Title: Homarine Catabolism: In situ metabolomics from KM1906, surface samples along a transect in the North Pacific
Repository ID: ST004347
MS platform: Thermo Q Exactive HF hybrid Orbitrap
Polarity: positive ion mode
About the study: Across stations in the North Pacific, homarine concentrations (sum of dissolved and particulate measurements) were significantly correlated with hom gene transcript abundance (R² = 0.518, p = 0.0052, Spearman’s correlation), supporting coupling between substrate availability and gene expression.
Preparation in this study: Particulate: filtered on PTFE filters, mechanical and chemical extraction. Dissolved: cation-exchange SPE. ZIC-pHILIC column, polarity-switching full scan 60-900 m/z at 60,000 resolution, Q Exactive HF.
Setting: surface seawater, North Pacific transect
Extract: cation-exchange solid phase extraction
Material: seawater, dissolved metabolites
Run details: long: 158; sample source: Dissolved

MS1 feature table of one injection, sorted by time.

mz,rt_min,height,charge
314.147,7.17,3.0e4,-
129.102,7.17,2.5e4,-
104.107,7.17,2.1e4,-
145.995,7.17,1.8e4,-
170.118,7.17,1.7e4,-
343.154,7.19,2.0e4,-
162.985,7.19,2.0e4,-
312.041,7.20,5.8e4,-
256.264,7.20,4.9e4,-
147.081,7.20,2.6e4,-
432.238,7.20,1.7e4,-
206.140,7.22,3.8e4,-
180.045,7.22,2.5e4,-
251.223,7.23,3.3e4,-
382.130,7.23,2.6e4,-
208.935,7.23,2.6e4,-
209.013,7.23,2.1e4,-
60.058,7.25,3.0e4,-
178.123,7.25,2.3e4,-
118.420,7.26,4.7e4,-
248.164,7.26,3.7e4,-
216.066,7.26,2.8e4,-
158.081,7.26,2.8e4,-
140.126,7.28,6.1e4,-
103.087,7.28,4.8e4,-
256.059,7.28,3.8e4,-
140.959,7.28,3.6e4,-
161.096,7.29,5.9e4,-
148.097,7.29,4.1e4,-
112.087,7.29,3.8e4,-
175.072,7.29,3.7e4,-
191.111,7.31,6.4e4,-
88.051,7.31,4.7e4,-
382.877,7.31,4.2e4,-
150.027,7.31,3.7e4,-
118.154,7.32,7.3e4,-
251.991,7.32,5.1e4,-
186.953,7.32,3.8e4,-
136.994,7.34,5.7e4,-
193.002,7.34,4.3e4,-
181.140,7.34,3.5e4,-
227.284,7.36,7.6e4,-
369.135,7.36,3.6e4,-
164.067,7.36,3.4e4,-
165.988,7.37,8.1e4,-
100.937,7.37,7.8e4,-
115.948,7.37,6.4e4,-
73.077,7.37,5.4e4,-
212.033,7.37,5.4e4,-
335.978,7.37,5.2e4,-
260.151,7.37,4.8e4,-
208.127,7.37,4.8e4,-
82.053,7.37,3.9e4,-
187.126,7.37,3.7e4,-
181.646,7.37,3.5e4,-
90.916,7.37,3.4e4,-
140.046,7.39,6.0e4,-
343.296,7.39,5.4e4,-
207.018,7.39,5.1e4,-
142.123,7.40,4.8e4,-
234.918,7.40,4.4e4,-
354.051,7.42,7.1e4,-
108.927,7.42,4.1e4,-
313.996,7.43,7.6e4,-
180.381,7.43,5.0e4,-
144.138,7.43,4.4e4,-
193.095,7.43,4.0e4,-
101.108,7.43,3.6e4,-
329.280,7.46,4.7e4,-
186.953,7.48,4.2e4,-
234.186,7.48,3.5e4,-
250.051,7.49,6.5e4,-
259.997,7.49,4.9e4,-
116.035,7.53,7.6e4,-
206.140,7.53,4.8e4,-
208.128,7.53,4.0e4,-
399.109,7.53,3.9e4,-
171.138,7.53,3.3e4,-
227.285,7.54,6.3e4,-
207.018,7.54,4.6e4,-
139.988,7.54,4.2e4,-
197.067,7.54,3.7e4,-
343.296,7.54,3.6e4,-
86.097,7.54,3.5e4,-
77.039,7.54,3.1e4,-
126.104,7.56,6.6e4,-
141.066,7.56,3.2e4,-
193.095,7.56,3.2e4,-
94.066,7.57,8.1e4,-
125.108,7.57,6.0e4,-
300.885,7.57,4.9e4,-
168.946,7.57,4.8e4,-
110.072,7.57,4.0e4,-
116.127,7.57,2.5e4,-
240.143,7.59,6.9e4,-
218.970,7.59,6.7e4,-
89.072,7.59,4.4e4,-
111.056,7.59,3.9e4,-
67.042,7.59,3.1e4,-
122.097,7.59,3.0e4,-
62.073,7.59,2.8e4,-
369.135,7.60,3.8e4,-
382.130,7.60,3.8e4,-
230.248,7.60,3.6e4,-
144.138,7.60,3.5e4,-
315.301,7.60,3.4e4,-
66.035,7.60,2.7e4,-
211.108,7.60,2.7e4,-
130.087,7.62,4.4e4,-
536.166,7.62,4.2e4,-
353.936,7.62,3.3e4,-
182.081,7.62,2.3e4,-
98.024,7.63,7.3e4,-
96.056,7.63,4.1e4,-
100.051,7.63,3.1e4,-
82.053,7.65,4.2e4,-
384.403,7.65,3.1e4,-
160.023,7.65,2.5e4,-
158.118,7.66,3.4e4,-
156.150,7.66,3.0e4,-
248.164,7.66,2.4e4,-
157.170,7.66,2.1e4,-
128.071,7.68,7.8e4,-
84.058,7.68,2.8e4,-
140.107,7.68,2.7e4,-
112.040,7.68,2.5e4,-
123.056,7.68,2.1e4,-
98.090,7.68,1.9e4,-
208.170,7.68,1.9e4,-
239.128,7.68,1.7e4,-
190.050,7.70,7.0e4,-
112.095,7.70,4.0e4,-
93.041,7.70,3.7e4,-
216.096,7.70,3.6e4,-
256.166,7.70,3.2e4,-
360.181,7.70,2.6e4,-
239.149,7.70,2.0e4,-
225.135,7.70,1.9e4,-
155.118,7.71,2.6e4,-
438.380,7.71,1.7e4,-
98.061,7.71,1.6e4,-
199.127,7.73,3.2e4,-
130.050,7.73,3.0e4,-
148.112,7.73,2.8e4,-
174.113,7.73,2.4e4,-
168.158,7.73,2.0e4,-
84.081,7.73,2.0e4,-
112.040,7.74,4.3e4,-
195.088,7.74,3.0e4,-
117.103,7.74,2.5e4,-
186.197,7.74,2.4e4,-
68.050,7.74,1.7e4,-
113.046,7.74,1.7e4,-
170.154,7.74,1.4e4,-
107.967,7.76,3.6e4,-
286.117,7.76,2.6e4,-
99.092,7.76,2.2e4,-
181.122,7.76,2.0e4,-
246.243,7.76,1.7e4,-
151.097,7.76,1.7e4,-
212.165,7.76,1.5e4,-
114.067,7.76,1.5e4,-
332.186,7.77,2.2e4,-
128.107,7.77,1.7e4,-
138.137,7.79,4.8e4,-
133.105,7.79,1.8e4,-
261.144,7.79,1.8e4,-
136.062,7.79,1.7e4,-
106.066,7.79,1.7e4,-
356.280,7.79,1.7e4,-
137.107,7.79,1.6e4,-
141.984,7.79,1.6e4,-
71.050,7.79,1.5e4,-
93.138,7.80,4.0e4,-
193.002,7.80,3.4e4,-
226.211,7.80,1.6e4,-
111.044,7.82,5.3e4,-
141.034,7.82,3.6e4,-
422.870,7.82,2.3e4,-
127.087,7.82,2.2e4,-
126.128,7.82,1.7e4,-
282.134,7.82,1.7e4,-
110.061,7.82,1.5e4,-
216.067,7.83,3.0e4,-
188.027,7.83,2.8e4,-
231.134,7.83,2.6e4,-
388.212,7.83,1.7e4,-
106.075,7.83,1.5e4,-
285.200,7.85,2.0e4,-
142.080,7.87,4.3e4,-
202.180,7.87,1.9e4,-
208.181,7.87,1.8e4,-
167.057,7.87,1.7e4,-
122.072,7.87,1.6e4,-
80.948,7.88,2.2e4,-
188.128,7.88,1.9e4,-
295.059,7.88,1.8e4,-
273.077,7.88,1.8e4,-
227.286,7.88,1.7e4,-
210.930,7.88,1.7e4,-
137.130,7.88,1.6e4,-
125.082,7.88,1.6e4,-
115.047,7.90,7.4e4,-
127.050,7.91,6.3e4,-
135.055,7.91,3.2e4,-
251.223,7.91,2.5e4,-
198.149,7.91,1.7e4,-
556.843,7.91,1.6e4,-
492.324,7.93,3.7e4,-
154.086,7.93,1.8e4,-
319.055,7.93,1.7e4,-
109.040,7.95,2.0e4,-
97.065,7.95,1.6e4,-
115.087,7.95,1.5e4,-
340.348,7.95,1.5e4,-
89.080,7.96,3.0e4,-
420.332,7.98,2.2e4,-
338.870,7.98,2.1e4,-
202.108,7.98,1.8e4,-
126.075,7.98,1.6e4,-
537.166,7.98,1.5e4,-
227.201,7.98,1.5e4,-
141.066,7.99,2.2e4,-
279.903,7.99,1.8e4,-
230.098,8.01,1.6e4,-
109.076,8.03,2.2e4,-
252.080,8.03,1.9e4,-
162.112,8.04,2.4e4,-
209.119,8.04,1.8e4,-
196.081,8.04,1.6e4,-
136.076,8.04,1.6e4,-
84.081,8.04,1.5e4,-
89.060,8.06,1.5e4,-
213.094,8.09,1.6e4,-
211.170,8.09,1.6e4,-
117.111,8.09,1.5e4,-
188.948,8.11,1.5e4,-
256.059,8.12,4.1e4,-
159.077,8.12,1.8e4,-
475.894,8.12,1.6e4,-
416.847,8.14,1.9e4,-
145.986,8.14,1.6e4,-
166.975,8.15,2.2e4,-
158.137,8.17,1.7e4,-
98.091,8.17,1.7e4,-
68.050,8.17,1.6e4,-
188.032,8.18,1.8e4,-
313.176,8.18,1.7e4,-
164.092,8.18,1.7e4,-
101.060,8.20,1.5e4,-
98.097,8.22,8.4e4,-
142.080,8.22,3.0e4,-
235.081,8.23,5.8e4,-
191.053,8.25,1.7e4,-
151.097,8.25,1.5e4,-
227.283,8.26,1.6e4,-
318.301,8.28,1.6e4,-
97.017,8.30,4.5e4,-
174.994,8.30,1.7e4,-
153.077,8.30,1.6e4,-
163.050,8.31,5.1e4,-
222.113,8.31,2.7e4,-
93.045,8.31,2.5e4,-
168.066,8.31,2.5e4,-
314.147,8.31,1.8e4,-
171.186,8.31,1.7e4,-
107.050,8.31,1.5e4,-
130.123,8.31,1.5e4,-
537.167,8.31,1.4e4,-
185.092,8.33,2.9e4,-
198.149,8.33,1.8e4,-
178.040,8.33,1.8e4,-
106.066,8.33,1.5e4,-
167.922,8.34,4.0e4,-
318.028,8.34,2.9e4,-
337.983,8.36,4.4e4,-
149.971,8.36,2.3e4,-
117.066,8.36,1.6e4,-
164.971,8.36,1.6e4,-
340.348,8.36,1.5e4,-
113.033,8.37,1.9e4,-
114.067,8.37,1.8e4,-
106.053,8.39,2.3e4,-
422.845,8.39,1.9e4,-
134.081,8.40,2.8e4,-
439.891,8.40,2.0e4,-
320.845,8.40,1.5e4,-
185.067,8.42,7.8e4,-
152.057,8.42,6.2e4,-
335.986,8.42,5.2e4,-
125.082,8.42,1.8e4,-
142.996,8.42,1.5e4,-
140.082,8.42,1.5e4,-
212.212,8.43,3.7e4,-
156.051,8.43,2.9e4,-
207.049,8.43,2.6e4,-
218.063,8.43,2.5e4,-
227.287,8.43,1.9e4,-
142.869,8.43,1.8e4,-
170.154,8.43,1.6e4,-
162.113,8.45,5.9e4,-
148.039,8.45,2.2e4,-
157.170,8.45,1.8e4,-
90.056,8.45,1.5e4,-
125.108,8.47,4.6e4,-
71.050,8.47,2.0e4,-
324.217,8.47,1.6e4,-
286.165,8.47,1.6e4,-
206.140,8.48,3.8e4,-
138.028,8.48,3.0e4,-
98.061,8.48,1.6e4,-
171.186,8.48,1.5e4,-
230.175,8.48,1.5e4,-
193.010,8.50,2.8e4,-
258.118,8.50,2.0e4,-
154.057,8.51,5.3e4,-
284.295,8.51,1.6e4,-
148.097,8.53,4.6e4,-
165.924,8.53,3.8e4,-
147.973,8.53,2.5e4,-
157.097,8.53,2.3e4,-
144.063,8.53,2.0e4,-
213.094,8.53,1.9e4,-
137.107,8.53,1.5e4,-
142.080,8.54,3.2e4,-
132.066,8.54,2.3e4,-
228.123,8.54,2.0e4,-
114.055,8.54,2.0e4,-
225.087,8.54,1.9e4,-
164.092,8.54,1.8e4,-
141.955,8.54,1.5e4,-
265.177,8.56,8.4e4,-
196.081,8.56,1.6e4,-
236.149,8.59,3.2e4,-
123.028,8.59,2.3e4,-
112.040,8.59,2.0e4,-
128.107,8.59,1.7e4,-
680.481,8.61,2.2e4,-
355.935,8.61,1.5e4,-
126.075,8.61,1.5e4,-
173.092,8.62,2.1e4,-
179.064,8.62,1.6e4,-
342.107,8.62,1.6e4,-
153.091,8.62,1.6e4,-
122.035,8.64,1.9e4,-
145.170,8.64,1.7e4,-
158.137,8.64,1.6e4,-
180.102,8.65,2.3e4,-
129.102,8.65,2.1e4,-
479.865,8.65,1.7e4,-
140.034,8.67,4.9e4,-
165.058,8.67,3.7e4,-
147.048,8.67,1.9e4,-
154.086,8.67,1.5e4,-
125.130,8.68,6.0e4,-
79.125,8.68,2.0e4,-
225.135,8.68,1.8e4,-
84.081,8.68,1.6e4,-
556.843,8.68,1.6e4,-
189.123,8.68,1.5e4,-
160.097,8.70,6.2e4,-
170.101,8.70,4.0e4,-
378.863,8.70,2.6e4,-
115.087,8.70,1.6e4,-
129.066,8.71,2.3e4,-
105.034,8.71,1.7e4,-
280.900,8.71,1.7e4,-
291.069,8.71,1.6e4,-
137.082,8.73,1.5e4,-
416.374,8.75,1.9e4,-
97.065,8.75,1.8e4,-
140.082,8.75,1.7e4,-
136.062,8.75,1.7e4,-
234.984,8.75,1.5e4,-
155.107,8.75,1.5e4,-
211.097,8.75,1.4e4,-
230.048,8.76,3.4e4,-
266.101,8.76,1.6e4,-
153.091,8.76,1.5e4,-
120.066,8.78,4.6e4,-
167.107,8.78,1.9e4,-
286.117,8.78,1.9e4,-
285.200,8.78,1.8e4,-
318.028,8.78,1.7e4,-
72.045,8.78,1.6e4,-
142.996,8.78,1.6e4,-
144.928,8.79,5.6e4,-
256.059,8.79,3.0e4,-
247.129,8.79,2.1e4,-
174.113,8.79,1.8e4,-
106.972,8.79,1.7e4,-
204.114,8.79,1.4e4,-
149.094,8.81,2.9e4,-
182.048,8.81,2.0e4,-
352.909,8.81,2.0e4,-
284.295,8.81,1.5e4,-
229.082,8.82,3.0e4,-
122.072,8.82,1.7e4,-
416.847,8.84,2.8e4,-
166.975,8.84,2.4e4,-
